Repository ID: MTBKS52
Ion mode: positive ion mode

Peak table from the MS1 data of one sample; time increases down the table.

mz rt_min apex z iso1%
684.655 16.80 1.9e1 - -
304.297 16.80 1.4e1 - -
186.156 16.80 1.3e1 - -
592.588 16.81 4.8e1 - -
660.632 16.81 3.6e1 - -
338.347 16.81 1.8e1 - -
533.477 16.81 1.5e1 - -
513.525 16.81 1.1e1 - -
427.292 16.82 4.9e1 - -
537.514 16.82 2.6e1 - -
487.366 16.82 2.5e1 - -
670.640 16.82 2.1e1 - -
509.484 16.82 1.7e1 - -
559.501 16.82 1.6e1 - -
141.958 16.82 1.5e1 - -
639.681 16.82 1.3e1 - -
519.461 16.82 1.1e1 - -
621.606 16.83 2.5e1 - -
680.699 16.83 2.1e1 - -
591.575 16.83 1.9e1 - -
590.562 16.84 4.7e1 - -
616.574 16.84 3.3e1 - -
702.702 16.84 1.8e1 - -
383.276 16.84 1.6e1 - -
498.903 16.84 1.4e1 - -
728.704 16.84 1.3e1 - -
676.659 16.84 3.5e1 - -
369.276 16.84 1.2e1 - -
501.852 16.84 1.1e1 - -
536.521 16.85 3.4e1 - -
579.567 16.85 2.9e1 - -
338.341 16.85 2.5e1 - -
553.556 16.85 2.3e1 - -
569.576 16.85 2.1e1 - -
686.664 16.85 2.0e1 - -
555.567 16.85 1.5e1 - -
621.437 16.86 3.4e1 - -
217.106 16.86 2.4e1 - -
546.501 16.86 2.3e1 - -
558.514 16.86 1.9e1 - -
